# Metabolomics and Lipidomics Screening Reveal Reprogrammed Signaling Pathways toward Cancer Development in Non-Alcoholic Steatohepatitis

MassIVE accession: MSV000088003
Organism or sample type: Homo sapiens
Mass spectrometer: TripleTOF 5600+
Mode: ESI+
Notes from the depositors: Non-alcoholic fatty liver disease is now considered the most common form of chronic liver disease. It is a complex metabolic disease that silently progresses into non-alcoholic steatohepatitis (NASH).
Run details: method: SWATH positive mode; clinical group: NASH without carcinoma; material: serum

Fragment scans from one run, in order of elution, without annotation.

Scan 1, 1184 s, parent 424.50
    Peak m/z    Abundance
=========================
    149.0231           27
    161.1321           35
    221.1532           40
    363.3212           32
    375.2885           33
    377.3221           32
    383.2933           42
    385.3157           51
    387.3246           54
    391.2826           45
    393.3121           34
    401.3022          100
    403.3194           91
    405.3333           47
    407.3103           41
    411.3213           39
    413.3318           66
    415.3106           27
    417.3215           29
    419.3154           65
    421.3296           92
    422.3357           29

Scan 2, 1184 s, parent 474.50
    Peak m/z    Abundance
=========================
    279.2314           32
    341.0157           36
    385.3055           36
    401.3212           57
    403.3163           68
    411.3180           34
    419.3141           36
    421.3303           64
    427.3192           46
    429.3342           74
    431.3473           36
    439.3370           40
    445.3330           80
    447.3480          100
    448.3482           34
    449.3582           53
    459.3073           49
    461.3248           96
    462.3266           32
    463.3423           90
    464.3437           36
    465.3593           73

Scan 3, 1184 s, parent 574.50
    Peak m/z    Abundance
=========================
    104.1076            8
    501.3945            4
    503.2558           27
    504.2555            6
    519.4082           12
    520.4116            6
    551.3843            5
    559.3928            8
    559.4727            4
    560.4089            4
    561.3181            4
    562.3282          100
    563.2224            4
    563.3350           43
    564.3328           24
    565.3342            7
    566.3446            4
    567.3304           14
    568.3423            5
    569.3351            4
    571.3405           10
    572.3484            4

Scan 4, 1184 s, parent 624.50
    Peak m/z    Abundance
=========================
    184.0719           17
    355.0685           31
    356.0709           15
    562.3257           30
    603.4042           12
    605.4182           13
    607.4364           11
    609.3682           11
    610.1812           49
    611.1797           35
    611.3516          100
    612.1775           21
    612.3527           45
    613.3434           27
    614.3560           11
    615.4216           24
    616.1754           17
    617.4244           47
    618.4270           21
    619.4808           34
    620.4826           23
    621.3894           11

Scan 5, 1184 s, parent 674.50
    Peak m/z    Abundance
=========================
    184.0741          100
    185.0762            7
    429.0942            8
    562.3275           11
    616.1818            7
    651.4680            8
    653.4081           11
    655.3864          100
    656.3867           40
    657.3794           27
    658.3893           13
    659.3937            9
    660.4036           11
    661.4366           19
    662.4290           18
    663.4333           28
    664.4349           15
    665.4431           13
    666.4181            7
    666.4738           13
    667.4556            8
    668.4219            8

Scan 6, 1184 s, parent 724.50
    Peak m/z    Abundance
=========================
    184.0711           78
    562.3257           27
    654.4183           22
    655.4196           14
    700.4000           16
    701.4086           36
    703.5715           22
    704.4444           20
    704.5837           14
    705.4726           16
    705.5323           21
    706.4812           18
    707.4103           16
    707.5457           13
    711.3506           14
    713.4980          100
    714.4983           34
    715.5038           17
    716.5001           16
    718.5273           17
    722.5060           96
    724.5038           14

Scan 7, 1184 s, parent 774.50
    Peak m/z    Abundance
=========================
    184.0717           49
    185.0751            5
    737.4471            5
    738.4419            4
    758.2150            3
    758.5688          100
    759.5732           48
    760.5790           36
    761.5807           12
    766.5457           10

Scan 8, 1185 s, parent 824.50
    Peak m/z    Abundance
=========================
    184.0746           58
    562.3288           19
    761.4614           10
    800.5359           10
    801.4364            8
    801.5400            9
    804.5408           26
    805.5679            8
    806.4496            9
    806.5673           69
    807.5682           44
    808.5885           79
    809.5853           36
    810.5960          100
    811.6116           78
    812.6124           15
    813.5528           21
    814.5577           13
    815.5696           17
    820.5217           47
    821.5215           17
    822.5467           46

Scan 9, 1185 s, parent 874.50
    Peak m/z    Abundance
=========================
    546.3513           20
    562.3221          100
    563.3464           19
    603.5596           20
    737.4340           22
    796.5265           44
    797.5425           30
    798.5071           25
    850.5801           21
    851.4855           19
    851.5767           20
    856.4999           20
    856.5635           22
    857.5717           27
    858.5513           29
    859.5236           30
    860.5676           22
    864.6213           53
    867.5778           22
    870.5419           48
    871.5319           21
    872.5497           22

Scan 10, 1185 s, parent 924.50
    Peak m/z    Abundance
=========================
    477.2918           14
    501.3062           21
    546.3572           56
    547.3580           27
    562.3286          100
    563.3293           41
    564.3380           14
    692.3935           13
    796.5355           13
    797.5606           10
    798.5491           11
    884.2148           13
    886.2230           15
    904.9788           12
    906.4556           18
    907.2965           10
    908.6567           18
    909.5067           18
    911.4042           14
    912.5294           12
    920.5570           12
    921.9835           12

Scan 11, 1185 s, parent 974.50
    Peak m/z    Abundance
=========================
    504.3302            9
    505.3479           10
    521.3132           10
    525.3768            8
    545.2932           10
    546.3541           77
    547.3509           26
    549.3645           10
    562.3296          100
    563.1982            9
    563.3344           31
    796.5249           10
    902.2157            8
    952.5883            9
    954.4534           16
    958.6295           13
    959.6468           12
    963.6509           13
    966.7119            9
    968.5631           11
    970.4865           11
    970.6411           12

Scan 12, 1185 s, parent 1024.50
    Peak m/z    Abundance
=========================
    524.3787            8
    546.3555           62
    547.3536           27
    549.3942            6
    562.3241          100
    563.3290           23
    564.3347            9
    565.3256            7
    796.5244            6
    822.5548            6
   1000.6419           10
   1001.6708           14
   1005.5851           12
   1008.6803            9
   1009.5376            6
   1009.6840           14
   1010.6766            7
   1012.6927            8
   1013.6660            7
   1015.6270           10
   1017.0101            6
   1022.6415            7

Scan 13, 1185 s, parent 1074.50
    Peak m/z    Abundance
=========================
    546.3515           55
    547.3565           12
    562.3268          100
    563.3347           24
    564.3514           10
   1050.6691           11
   1050.9166           11
   1052.7032           11
   1053.5934           10
   1054.4230           13
   1055.7628           11
   1062.6195           18
   1065.7268            9
   1067.6168           11
   1067.6580           10
   1068.5669            9
   1068.7566            9
   1068.9885            9
   1069.7476            9
   1070.6293           10
   1070.7059           10
   1071.6074           16

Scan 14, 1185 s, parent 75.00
    Peak m/z    Abundance
=========================
     53.0028           11
     53.0404            4
     58.0674            5
     59.0491          100
     60.0479           12
     60.0804            6
     61.0313           10
     65.0367            4
     69.0429           16
     70.0658            7
     72.0796            5

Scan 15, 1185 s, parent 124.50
    Peak m/z    Abundance
=========================
     58.0658           68
     59.0503           46
     59.0727           18
     60.0512           10
     61.0357            8
     65.0391           49
     70.0670            8
     72.0821           12
     73.0654           25
     77.0387           15
     80.0497            8
     91.0547           16
     93.0609            9
    108.0798           28
    109.0157           13
    114.0926           15
    115.0591           17
    117.0644           21
    118.0877          100
    119.0888           16
    121.0296           41
    122.0984           17

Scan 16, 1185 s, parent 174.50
    Peak m/z    Abundance
=========================
     57.0694           13
     65.0385           12
     73.0616           13
     77.0370           10
     81.0699           11
     91.0543           20
    102.0892           17
    107.0517           11
    107.0771           10
    120.0776           13
    121.0278           22
    134.0643           15
    135.0447           23
    149.0230           68
    150.0267           15
    152.0583           11
    155.0591           11
    157.0948           12
    158.0945           23
    158.1530          100
    162.1165           18
    170.0938           19

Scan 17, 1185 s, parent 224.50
    Peak m/z    Abundance
=========================
     57.0681           10
     77.0389           10
     91.0526           14
    105.0684           11
    119.0842           13
    121.0267           13
    121.1009           13
    131.0888           12
    135.1140           10
    145.1013           14
    149.0234          100
    155.0753           10
    159.0647           14
    161.1320           11
    166.0689           12
    205.1587           58
    206.1617           12
    211.1718           10
    213.1615           12
    217.1085           16
    219.1770           17
    220.1831           22

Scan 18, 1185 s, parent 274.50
    Peak m/z    Abundance
=========================
     57.0691            5
     74.0955            8
    121.0286            4
    149.0233          100
    150.0269           14
    205.0861            8
    256.3020            5

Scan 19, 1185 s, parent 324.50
    Peak m/z    Abundance
=========================
     57.0707           13
     91.0556           18
    107.0502           28
    112.8963           15
    147.0822           37
    149.0238           14
    149.0610           20
    181.0866           50
    186.2216           48
    237.1517           29
    281.2498           21
    300.3558          100
    301.1430           29
    304.3045           37
    305.3059           13
    307.1867           14
    307.2556           16
    310.2464           25
    310.3127           17
    313.2385           13
    317.1149           41
    320.2979           15

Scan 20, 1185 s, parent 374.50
    Peak m/z    Abundance
=========================
    149.0250           84
    163.0765           31
    301.2543           35
    313.2542           33
    317.2466           32
    319.2639           32
    329.2535           88
    330.2545           27
    331.2651           70
    335.2906           34
    337.2679           27
    343.2656           61
    347.2618          100
    349.2836           53
    353.2655           29
    355.2712           42
    359.2712           26
    361.2737           56
    365.2666           35
    367.2821           32
    368.3181           27
    371.3055           45

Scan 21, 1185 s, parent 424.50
    Peak m/z    Abundance
=========================
    221.1541           27
    279.2315           27
    359.2980           26
    373.2826           37
    383.2982           29
    385.3120           35
    387.3247           63
    391.2931           38
    401.3077           89
    403.3183          100
    404.3319           33
    405.3365           43
    407.2920           28
    409.3086           29
    411.3210           66
    412.3130           30
    413.3374           57
    414.3508           34
    417.2693           28
    419.3182           48
    421.3334           85
    422.3341           37

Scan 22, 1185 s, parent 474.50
    Peak m/z    Abundance
=========================
    279.2311           36
    385.3102           26
    401.3226           44
    403.3232           50
    411.3314           37
    413.3430           27
    419.3199           29
    421.3335           43
    427.3213           52
    429.3365           63
    431.3507           30
    445.3328           65
    447.3482           85
    448.3511           29
    449.3647           34
    459.3086           38
    461.3296           98
    462.3333           31
    463.3401          100
    464.3476           31
    465.3589           57
    471.3435           29

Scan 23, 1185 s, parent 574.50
    Peak m/z    Abundance
=========================
    104.1059            9
    503.2539           23
    504.2567            8
    519.4009           13
    520.4061            5
    524.3746            4
    551.3680            9
    555.3658            4
    557.3704            4
    559.3962            9
    559.4628            5
    560.4045            4
    561.3088            6
    562.3251          100
    563.3300           46
    564.3292           21
    565.3313           11
    567.3270           18
    568.3318           10
    569.3148            6
    571.3409            9
    572.3409            5

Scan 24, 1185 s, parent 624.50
    Peak m/z    Abundance
=========================
    184.0732           13
    355.0696           35
    562.3250           21
    601.3962           12
    602.4210           12
    605.3813           20
    607.3613           13
    609.3705           16
    610.1824           56
    611.1814           40
    611.3550          100
    612.1838           22
    612.3516           45
    613.3520           21
    614.3539           14
    615.4328           16
    616.1800           14
    617.4270           47
    618.4227           29
    619.4780           45
    620.4908           12
    621.4058           14

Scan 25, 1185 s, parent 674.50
    Peak m/z    Abundance
=========================
    184.0721           99
    185.0739            6
    429.0887           14
    562.3263            8
    650.4279            7
    651.3980            8
    652.4482            8
    654.3857            6
    655.3819          100
    656.3860           36
    657.3828           27
    658.3915           15
    659.3950           15
    660.3969           10
    661.4164           29
    662.4157           23
    663.4313           19
    664.4312           14
    665.4280           19
    666.3807            7
    666.4625           17
    667.4552           12

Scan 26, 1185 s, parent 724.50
    Peak m/z    Abundance
=========================
    184.0733           90
    562.3325           31
    654.4285           24
    700.4243           21
    701.4246           26
    703.5821           12
    705.1632           11
    705.4723           26
    706.4905           15
    708.5209           12
    709.4651           15
    711.3876           12
    713.4060           14
    713.5028           97
    714.5071           46
    715.3421           11
    715.4870           26
    716.5032           13
    717.5541           16
    719.4500           19
    722.5116          100
    724.5090           17

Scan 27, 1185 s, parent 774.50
    Peak m/z    Abundance
=========================
    184.0738           40
    185.0766            5
    737.4599            6
    758.2241            3
    758.5722          100
    759.5767           55
    760.5862           34
    761.5895           14
    762.5944            3
    766.5570            7
    767.5569            3
    768.5789            3

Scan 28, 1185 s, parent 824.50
    Peak m/z    Abundance
=========================
    184.0733           58
    562.3260           22
    763.4669           10
    800.5599           10
    803.3148            8
    804.5424           21
    805.5483           17
    806.5715           66
    807.5715           35
    808.5814           81
    809.5977           43
    810.6026          100
    811.6092           45
    811.6677           15
    812.6193           21
    813.5571           23
    815.6190           11
    818.5984            9
    819.5622            9
    820.5338           48
    821.5344           41
    822.5330           52

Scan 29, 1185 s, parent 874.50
    Peak m/z    Abundance
=========================
    562.3261          100
    563.3326           47
    796.5280           57
    851.5448           47
    853.4644           33
    853.5701           46
    854.5703           45
    855.4999           45
    856.5222           36
    858.6889           53
    860.5001           49
    860.6575           44
    861.5236           44
    864.4901           34
    864.6251           52
    865.4147           38
    866.4738           53
    866.6461           39
    867.5566           33
    870.4841           36
    870.5225           52
    872.5045           33

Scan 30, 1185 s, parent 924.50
    Peak m/z    Abundance
=========================
    546.3531           49
    547.3544           22
    562.3232          100
    563.3326           39
    565.2930           19
    692.3649           22
    754.3292           18
    766.3073           35
    792.3630           18
    852.2719           21
    900.5078           30
    906.2496           20
    907.2336           30
    907.5030           24
    908.6580           23
    910.6250           24
    912.5203           24
    913.1174           20
    916.5942           22
    917.4868           27
    919.5425           22
    921.9834           32

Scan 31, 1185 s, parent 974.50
    Peak m/z    Abundance
=========================
    485.3246           10
    499.2775           12
    503.3006           10
    523.2941           19
    546.3534           77
    547.3553           20
    561.2643           11
    562.3279          100
    563.3199           22
    564.3376           12
    565.3140           10
    692.3687           11
    953.6480           21
    962.5848           16
    962.9833           10
    964.6323            9
    964.8028            9
    966.5544           36
    967.6781           10
    969.5900           11
    971.6501           10
    972.6196           11

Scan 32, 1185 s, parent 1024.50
    Peak m/z    Abundance
=========================
    524.3709            8
    546.3575           80
    547.3655           22
    548.3594           11
    562.3335          100
    563.3348           41
    564.3271           13
    583.3033            8
    796.5355           10
   1001.6180            9
   1001.6928            8
   1007.6489            9
   1008.6889           13
   1009.6414            7
   1009.6996            8
   1010.6951           13
   1012.7208            8
   1013.6506           10
   1019.6606           11
   1020.6342            7
   1022.5912           10
   1022.6814            8

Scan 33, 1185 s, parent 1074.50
    Peak m/z    Abundance
=========================
    298.3506           12
    525.3694           12
    546.3513           40
    547.3660           10
    562.3311          100
    563.3375           25
    564.3251           12
   1052.6758           12
   1058.7227           12
   1060.5406           15
   1061.7383           12
   1062.4880           12
   1063.7789           10
   1066.5017            9
   1067.6432           10
   1067.8658           12
   1067.9818           13
   1068.9821           11
   1069.7126            9
   1070.7362            9
   1071.7178           14
   1072.6501           12

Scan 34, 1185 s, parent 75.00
    Peak m/z    Abundance
=========================
     53.0033           16
     53.0389            5
     54.0042            3
     57.0567            3
     59.0502          100
     60.0511            8
     60.0802            3
     61.0299           12
     69.0451           14
     70.0631            8
     72.0812            4

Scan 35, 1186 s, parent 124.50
    Peak m/z    Abundance
=========================
     55.0538           10
     58.0658           39
     59.0491           63
     59.0723           16
     60.0503            8
     65.0391           39
     67.0486           10
     70.0650            9
     72.0815           10
     73.0650           24
     77.0391           19
     79.0529           12
     91.0536           21
     93.0615           13
    108.0805           18
    109.0124            7
    109.0799           17
    114.0898           20
    118.0863          100
    121.0306           33
    121.0755            8
    122.0949           26

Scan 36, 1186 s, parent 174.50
    Peak m/z    Abundance
=========================
     59.0476           11
     93.0673           11
    102.0902           13
    105.0690           14
    107.0515           10
    115.0545           11
    117.0663           15
    121.0265           11
    135.0413           16
    149.0222           74
    150.0249           18
    150.1217           12
    158.1522          100
    159.0639           12
    159.1567           11
    161.0857           13
    162.1117           14
    163.0375           14
    163.1206           12
    169.0774           14
    170.0909           27
    172.1036           11

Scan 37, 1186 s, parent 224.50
    Peak m/z    Abundance
=========================
     57.0688           13
     69.0698           13
     77.0388           11
     91.0524           13
    119.0847           15
    121.0270           16
    129.0682           12
    141.0004           12
    147.1131           11
    149.0233          100
    158.0246           11
    159.0645           24
    177.0558           11
    205.1579           67
    206.1678           11
    207.0303           12
    207.1615           16
    214.0874           20
    217.1022           14
    219.1754           11
    220.1803           24
    221.1820           12

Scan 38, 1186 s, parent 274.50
    Peak m/z    Abundance
=========================
     57.0710            5
     74.0970            9
    121.0286            4
    149.0247          100
    150.0281           10
    205.0871            7
    256.3016            5

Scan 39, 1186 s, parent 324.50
    Peak m/z    Abundance
=========================
     57.0704           18
    107.0486           21
    112.8955           16
    147.0805           37
    149.0259           16
    149.0603           15
    163.0751           16
    181.0868           46
    186.2231           47
    237.1518           24
    281.2498           20
    295.2279           21
    299.2590           22
    300.3574          100
    301.1457           46
    304.3037           44
    310.2442           25
    310.3026           16
    311.2527           17
    312.3302           18
    317.1158           71
    318.1234           17

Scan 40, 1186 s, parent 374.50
    Peak m/z    Abundance
=========================
    129.0563           27
    147.0797           23
    149.0245          100
    163.0765           35
    261.1671           24
    301.2562           28
    313.2556           23
    317.2503           34
    319.2674           29
    329.2499           69
    331.2636           51
    343.2616           50
    344.2739           23
    347.2612           47
    349.2750           54
    350.2928           29
    355.2729           29
    358.3700           26
    363.2932           30
    365.2746           28
    367.2879           26
    368.3127           28

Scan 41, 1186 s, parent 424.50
    Peak m/z    Abundance
=========================
    119.0853           36
    161.1307           32
    185.1179           34
    221.1539           31
    289.2178           28
    357.2780           29
    369.2900           29
    383.2942           32
    385.3066           59
    387.3227           84
    388.3298           30
    391.2833           44
    393.3094           57
    401.3065           46
    403.3293           88
    405.3392           37
    411.3257           62
    412.3142           31
    413.3389           46
    419.3142           82
    421.3318          100
    422.3321           32

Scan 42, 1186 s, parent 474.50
    Peak m/z    Abundance
=========================
    279.2332           35
    403.3222           52
    411.3281           35
    419.3191           35
    421.3359           43
    427.3230           47
    429.3401           76
    430.3420           28
    431.3524           37
    437.3334           28
    445.1217           35
    445.3352           73
    447.3478           97
    448.3503           35
    449.3637           45
    459.3125           52
    461.3253           90
    462.3286           34
    463.3441          100
    464.3489           31
    465.3573           76
    471.3510           30

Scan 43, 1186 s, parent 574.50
    Peak m/z    Abundance
=========================
    104.1077            8
    503.2546           22
    504.2593            7
    519.4076           20
    520.4100           10
    551.3885            6
    553.4073            7
    555.3659            7
    556.3674            5
    557.3817            6
    559.3956           12
    560.4030            6
    561.3170            9
    562.3281          100
    563.3354           44
    564.3298           21
    565.3394           11
    567.3314           26
    568.3375            8
    569.3282            8
    571.3405           12
    572.3552            5

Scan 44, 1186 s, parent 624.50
    Peak m/z    Abundance
=========================
    221.0827           12
    355.0693           31
    356.0649           15
    562.3254           11
    601.3767           10
    603.3984            9
    606.3958            9
    610.1788           46
    611.1854           27
    611.3568          100
    612.1823           26
    612.3578           42
    613.1912           12
    613.3492           28
    614.3687           10
    615.3487           11
    615.4313           12
    616.1732           11
    617.4224           37
    618.4341           17
    619.4777           32
    621.4059           10

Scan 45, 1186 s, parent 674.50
    Peak m/z    Abundance
=========================
    184.0725          100
    185.0764            6
    429.0876            8
    562.3260           10
    616.1692            8
    653.3817            7
    655.3817           83
    656.3860           32
    657.3744           15
    658.3992            8
    659.3950           12
    660.3901            7
    661.4022           10
    661.4526           10
    662.4140            9
    663.4232           18
    664.4480           11
    665.4169            7
    666.4642           12
    667.4792            6
    669.4935            6
    671.4622            6

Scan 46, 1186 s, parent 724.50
    Peak m/z    Abundance
=========================
    184.0745           73
    562.3308           15
    654.4261           22
    687.4669            9
    700.4164           15
    701.4179           16
    703.4235           11
    703.5736           11
    704.5792           11
    705.4713           20
    706.5368            9
    707.5273           10
    709.4880            9
    710.4238            9
    713.4996          100
    714.5022           43
    715.5035           16
    716.3860            9
    716.5078           12
    717.4250            9
    719.5772           11
    722.4992           62

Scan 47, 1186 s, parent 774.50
    Peak m/z    Abundance
=========================
    184.0748           42
    185.0775            6
    737.4570            5
    758.2181            3
    758.5726          100
    759.5759           57
    760.5847           40
    761.5904           15
    762.5919            6
    766.5710            9
    770.5355            4

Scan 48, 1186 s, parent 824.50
    Peak m/z    Abundance
=========================
    184.0742           78
    562.3340           23
    761.4706           12
    802.5542           13
    803.4875           14
    804.5549           33
    805.5440           19
    806.5585           96
    807.5635           59
    808.5873           93
    809.5823           63
    810.5933          100
    811.6008           76
    812.6716           13
    813.5422           19
    814.5585           17
    816.5860           14
    818.6035           13
    819.5339           11
    820.5217           72
    821.5218           43
    822.5386           59

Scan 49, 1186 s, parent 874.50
    Peak m/z    Abundance
=========================
    298.3477           54
    562.3167           69
    563.3339           46
    780.5453           55
    796.5141           54
    797.5068           40
    798.5362           63
    853.4699           37
    854.5786           79
    855.4706           43
    855.5638           54
    856.5091           36
    856.5745           49
    857.5618           51
    858.9451           45
    859.6173           43
    861.5735           66
    864.6006          100
    866.5292           58
    870.5511           72
    872.4776           72
    872.5520           40

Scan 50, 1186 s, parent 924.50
    Peak m/z    Abundance
=========================
    298.3483           15
    475.2825           15
    546.3436           57
    547.3611           26
    562.3213          100
    766.3151           21
    796.5107           20
    801.4185           16
    901.5568           16
    902.5279           17
    903.3561           15
    905.5221           15
    907.2455           26
    908.1758           15
    908.2387           21
    908.6288           19
    909.6428           22
    913.5745           21
    915.5619           21
    917.4922           19
    921.5728           23
    922.0081           24

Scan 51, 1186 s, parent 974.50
    Peak m/z    Abundance
=========================
    477.3026           10
    503.3081           22
    515.2956           12
    524.3619           20
    526.3618           10
    527.3257           13
    546.3510           51
    547.3511           18
    562.3271          100
    563.3309           23
    797.5303           16
    953.5033           10
    954.5297           15
    956.6628           17
    957.5579           13
    961.4913           12
    963.6470           12
    966.6893           10
    968.6774           10
    969.5076           15
    970.5985           17
    971.1740           13

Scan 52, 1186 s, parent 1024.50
    Peak m/z    Abundance
=========================
    524.3676           13
    546.3523           56
    547.3744           14
    548.3563           11
    562.3307          100
    563.2156           11
    563.3333           32
    564.3318           19
    567.3069           11
   1001.6567            9
   1003.6479            9
   1004.4990            9
   1004.6915           12
   1007.6107           10
   1009.6912           16
   1010.5472           11
   1010.6947           12
   1012.6022           12
   1012.6862           13
   1016.5165           10
   1017.6606           13
   1019.5941           10

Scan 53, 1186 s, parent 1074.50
    Peak m/z    Abundance
=========================
    546.3495           47
    547.3548           18
    562.3255          100
    563.3411           22
    564.3281           15
    593.3592           14
    796.5299           14
   1051.6283           10
   1053.2271           11
   1054.7090           22
   1055.6011           12
   1056.5636           11
   1056.6705           11
   1059.5382           10
   1062.6893           10
   1065.5798           17
   1066.5968           10
   1066.7156           10
   1067.6558           16
   1068.6039           11
   1068.9623           16
   1069.6431           11

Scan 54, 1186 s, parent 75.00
    Peak m/z    Abundance
=========================
     51.0243            3
     53.0023           12
     53.0394            4
     59.0498          100
     60.0484            6
     60.0810            6
     61.0310            9
     69.0451           12
     70.0644            7
     72.0791            5

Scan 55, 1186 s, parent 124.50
    Peak m/z    Abundance
=========================
     58.0651           36
     59.0482           66
     59.0720           18
     65.0382           37
     72.0803           20
     73.0633           24
     77.0376           13
     78.0387           10
     79.0527           12
     93.0324           10
    100.0768           16
    106.0640           14
    107.0677           18
    108.0812           17
    114.0907           27
    116.0670           17
    118.0849          100
    119.0348           12
    119.0875           14
    121.0265           48
    121.0824           22
    122.0954           23

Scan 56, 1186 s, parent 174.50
    Peak m/z    Abundance
=========================
     73.0635           11
     91.0547           13
    117.0609           11
    121.0263           15
    131.0837           11
    132.0812           12
    133.0688           11
    135.0424           20
    135.1061           13
    149.0223           65
    149.1134           12
    150.0231           12
    151.1091           13
    152.1418           11
    158.0966           29
    158.1539          100
    159.0932           11
    159.1564           12
    161.0978           22
    162.1084           25
    163.0408           12
    171.1450           12

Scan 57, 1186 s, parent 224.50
    Peak m/z    Abundance
=========================
     77.0383            9
     81.0720            9
     91.0566           14
     93.0705           15
    117.0692           10
    129.0704           13
    130.0704           11
    140.9999           10
    145.1013           13
    149.0241          100
    150.0280           13
    159.0652           16
    163.1497            9
    165.0710            9
    169.0909            9
    203.1447           11
    205.1572           58
    206.1601           13
    207.1643           12
    214.0911           11
    219.1716           11
    220.1827           24

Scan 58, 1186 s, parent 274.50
    Peak m/z    Abundance
=========================
     57.0706            5
     74.0970            7
    121.0302            3
    149.0248          100
    150.0272           12
    205.0871            6
    256.3025            3

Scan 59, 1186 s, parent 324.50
    Peak m/z    Abundance
=========================
     91.0545           18
    133.1015           17
    147.0817           37
    149.0600           22
    181.0869           52
    186.2200           48
    237.1489           20
    240.2605           17
    281.2470           27
    282.2544           17
    285.2318           17
    300.3523          100
    301.1416           49
    304.3010           61
    307.2273           17
    309.2382           16
    310.2324           32
    310.3167           22
    311.2450           16
    317.1156           78
    319.2242           16
    321.2417           25

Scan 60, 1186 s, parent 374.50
    Peak m/z    Abundance
=========================
    149.0225          100
    301.2541           28
    319.2619           44
    329.2428           64
    331.2637           70
    333.2677           32
    337.2623           27
    343.2627           45
    347.2558           46
    349.2726           71
    350.2735           31
    351.2821           27
    355.0735           37
    355.2604           62
    358.3668           54
    359.2704           31
    361.2798           54
    362.2536           26
    365.2628           36
    366.2757           43
    368.3163           35
    369.2589           27

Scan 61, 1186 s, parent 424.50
    Peak m/z    Abundance
=========================
    221.1542           30
    347.2985           31
    369.2982           27
    373.2802           29
    375.3076           33
    385.3097           42
    387.3241           57
    389.3381           36
    393.3080           38
    401.3087           88
    403.3163          100
    405.3361           29
    407.3293           35
    409.2940           43
    411.3259           64
    413.2722           28
    413.3411           50
    414.3402           31
    417.3121           33
    419.3162           72
    421.3343           82
    422.3344           29

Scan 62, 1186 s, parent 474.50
    Peak m/z    Abundance
=========================
    279.2319           31
    341.0212           29
    401.3211           40
    403.3217           44
    411.3282           35
    419.3181           32
    421.3282           35
    427.3230           36
    429.3380           62
    431.3454           38
    437.3315           31
    443.3181           25
    445.3313           71
    447.3468           69
    448.3493           36
    449.3621           45
    459.3080           23
    461.3246           85
    462.3297           35
    463.3455          100
    464.3466           30
    465.3568           57

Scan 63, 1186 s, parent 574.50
    Peak m/z    Abundance
=========================
    104.1079            9
    503.2535           22
    504.2553            9
    519.4030           26
    520.4031            9
    551.3726           15
    553.3486            9
    554.4056            7
    555.3616            8
    559.3020            6
    559.3990           14
    560.3997            6
    561.3232           11
    561.3941            7
    562.3267          100
    563.3301           41
    564.3304           20
    565.3398           14
    567.3333           32
    568.3314           11
    569.3306           10
    571.3403           14
